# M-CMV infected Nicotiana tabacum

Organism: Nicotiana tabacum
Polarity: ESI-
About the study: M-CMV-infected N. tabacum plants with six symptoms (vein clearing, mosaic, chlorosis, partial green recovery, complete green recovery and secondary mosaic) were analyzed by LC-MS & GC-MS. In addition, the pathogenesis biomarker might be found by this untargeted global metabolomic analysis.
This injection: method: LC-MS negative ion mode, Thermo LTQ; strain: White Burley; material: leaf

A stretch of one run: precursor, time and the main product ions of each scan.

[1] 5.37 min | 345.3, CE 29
313.3; 100.00
314.2; 23.00
327.4; 2.17
331.4; 31.01
332.3; 6.21

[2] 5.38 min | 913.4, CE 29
255.3; 2.18
277.3; 23.55
287.0; 4.22
301.0; 5.19
305.2; 2.96
361.1; 4.41
379.2; 95.70
397.3; 56.35
415.3; 8.69
485.4; 3.93
542.4; 2.17
543.4; 10.38
544.4; 2.07
565.3; 2.75
615.4; 3.70
635.3; 81.01
653.4; 32.84
657.3; 100.00
675.2; 35.57
893.3; 5.15

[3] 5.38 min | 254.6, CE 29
205.9; 0.69
210.2; 1.01
211.3; 0.48
221.3; 1.44
233.5; 2.41
234.3; 15.08
235.2; 4.44
236.2; 0.48
237.1; 1.47
254.4; 100.00

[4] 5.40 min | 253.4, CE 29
161.9; 6.37
165.0; 4.23
234.3; 85.27
253.4; 100.00

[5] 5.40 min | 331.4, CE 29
313.2; 100.00
314.2; 24.01
331.3; 26.17

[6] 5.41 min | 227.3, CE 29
183.1; 0.79
208.2; 1.36
209.2; 2.09
227.2; 100.00

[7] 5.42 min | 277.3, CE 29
179.1; 6.46
191.1; 2.61
205.1; 2.58
233.0; 100.00
234.1; 15.78
257.1; 3.69
259.0; 37.13
260.2; 7.44
275.1; 38.55

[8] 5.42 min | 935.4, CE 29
277.3; 23.13
287.2; 2.35
301.2; 2.21
361.3; 2.59
379.2; 44.43
397.3; 27.34
415.2; 3.73
565.2; 4.12
657.1; 100.00
674.8; 5.63
675.4; 27.34

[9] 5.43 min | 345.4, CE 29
313.3; 100.00
314.2; 22.24
327.4; 2.09
331.4; 27.64
332.4; 7.06

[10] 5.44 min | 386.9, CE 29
132.6; 3.23
283.3; 5.22
297.1; 2.60
323.3; 2.30
325.2; 100.00
342.0; 2.12
343.0; 5.83
353.4; 4.75
354.3; 5.69
357.3; 3.11
368.1; 4.44
369.0; 4.97
369.6; 4.00
371.2; 41.99
372.1; 11.33
386.6; 6.02

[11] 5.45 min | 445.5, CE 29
191.0; 12.05
295.3; 5.25
313.2; 100.00
314.2; 21.35
331.3; 18.38
332.3; 4.24
415.5; 39.43
416.4; 12.24
427.4; 14.76
428.5; 5.12

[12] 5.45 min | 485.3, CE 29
235.0; 2.60
249.2; 100.00
253.1; 11.76

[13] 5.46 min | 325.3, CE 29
182.9; 15.94
184.0; 16.28
185.1; 2.36
261.2; 2.10
262.3; 0.69
281.2; 0.74
307.3; 1.22
325.1; 100.00

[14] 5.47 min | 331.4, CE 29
313.3; 100.00
314.3; 23.13
331.3; 26.73

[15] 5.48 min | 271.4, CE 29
225.1; 100.00
226.2; 16.08
253.2; 4.51

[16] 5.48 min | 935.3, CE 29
277.2; 22.41
287.1; 2.16
305.1; 2.42
379.1; 44.78
397.1; 29.00
415.2; 4.22
565.4; 2.82
657.1; 100.00
675.3; 29.93

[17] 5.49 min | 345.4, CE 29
313.3; 100.00
314.3; 22.69
331.2; 28.03
332.3; 7.97

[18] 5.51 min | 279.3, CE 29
234.3; 2.84
243.2; 3.64
259.1; 4.07
261.1; 100.00
262.2; 19.01
276.3; 4.83
279.3; 3.16

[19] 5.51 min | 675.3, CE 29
235.0; 5.35
277.4; 2.25
287.1; 3.52
305.0; 6.10
397.3; 100.00
415.2; 30.71

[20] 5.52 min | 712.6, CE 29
271.1; 10.67
277.2; 3.35
532.5; 100.00
533.5; 25.15
550.5; 46.88
551.5; 10.68

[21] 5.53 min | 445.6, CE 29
191.0; 12.36
295.2; 5.56
313.3; 100.00
314.2; 22.24
331.4; 19.02
332.3; 4.67
415.5; 40.06
416.4; 12.18
427.4; 16.56
428.3; 4.95

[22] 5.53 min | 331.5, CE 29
313.2; 100.00
314.2; 22.92
331.3; 25.59

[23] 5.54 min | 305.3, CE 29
287.2; 100.00

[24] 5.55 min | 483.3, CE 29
152.9; 7.68
227.1; 6.85
255.3; 100.00
256.2; 15.19
391.2; 4.40

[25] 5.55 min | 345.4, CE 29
313.2; 100.00
314.2; 23.17
331.3; 27.88
332.3; 7.64

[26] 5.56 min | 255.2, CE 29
211.2; 0.74
237.1; 10.67
238.2; 0.62
255.1; 100.00

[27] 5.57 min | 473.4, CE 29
205.1; 11.36
206.2; 3.06
267.2; 3.80
268.3; 0.71
416.3; 0.72
443.4; 2.45
444.4; 0.82
457.3; 10.71
458.3; 15.72
459.5; 3.67
473.3; 100.00

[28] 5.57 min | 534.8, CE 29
229.0; 2.98
235.1; 5.08
250.9; 3.01
255.1; 100.00
256.2; 17.19
281.2; 3.04
297.0; 3.35
299.4; 4.28
306.4; 2.42
341.3; 2.57
353.3; 2.29
401.6; 3.84
403.3; 32.50
444.3; 3.02
473.5; 38.67
489.3; 2.21
491.3; 3.52
502.5; 2.01
504.8; 3.59
505.6; 3.44
507.3; 2.91
515.4; 3.54
517.1; 12.40
517.8; 2.61
519.3; 2.77

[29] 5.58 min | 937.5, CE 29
497.2; 4.03
540.3; 2.71
555.3; 34.59
628.4; 3.96
905.5; 4.30
907.6; 100.00
908.6; 16.75

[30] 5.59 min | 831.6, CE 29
240.9; 16.60
255.3; 37.28
256.2; 5.06
277.2; 15.84
278.3; 2.43
297.1; 12.52
391.4; 53.17
392.4; 8.51
409.3; 3.27
413.3; 8.01
553.3; 100.00
554.3; 19.89
571.4; 18.18
572.4; 3.11
575.3; 20.97
576.4; 4.81
699.8; 53.12
700.8; 9.30
741.8; 49.51
742.8; 8.53
754.6; 5.29

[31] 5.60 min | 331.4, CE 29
313.4; 100.00
314.4; 20.14
331.3; 24.17

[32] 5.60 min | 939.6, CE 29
497.3; 4.25
555.3; 15.94
556.4; 16.20
628.3; 3.25
629.2; 2.10
907.6; 100.00
908.6; 66.80
909.6; 34.69

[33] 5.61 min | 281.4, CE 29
82.8; 1.82
126.8; 2.41
149.0; 3.05
154.9; 1.89
182.0; 8.54
245.2; 3.21
251.0; 3.52
261.1; 3.53
262.2; 4.66
263.2; 89.94
264.2; 12.57
281.1; 100.00

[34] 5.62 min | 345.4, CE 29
313.3; 100.00
314.2; 22.24
331.3; 27.71
332.3; 7.68

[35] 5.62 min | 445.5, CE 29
191.0; 12.38
295.3; 4.99
313.3; 100.00
314.3; 20.53
331.4; 18.75
332.3; 4.73
415.3; 38.92
416.4; 12.94
427.4; 14.40
428.5; 5.43

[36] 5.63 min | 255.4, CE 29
131.0; 0.58
141.0; 0.99
182.9; 1.66
197.2; 0.62
198.3; 1.01
209.9; 0.89
211.2; 3.61
212.2; 0.52
223.0; 1.26
225.8; 0.50
234.2; 1.80
236.2; 1.09
237.2; 12.94
238.3; 2.93
239.1; 1.58
240.0; 0.90
255.3; 100.00

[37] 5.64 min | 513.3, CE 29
253.0; 9.68
277.2; 100.00

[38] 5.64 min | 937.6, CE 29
497.3; 4.01
540.3; 3.18
555.2; 38.38
628.4; 3.79
905.5; 5.15
907.6; 100.00
908.6; 35.79

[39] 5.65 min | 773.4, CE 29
277.3; 100.00
513.2; 8.27
641.6; 17.46

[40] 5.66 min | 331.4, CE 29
313.3; 100.00
314.3; 23.68
331.3; 26.10
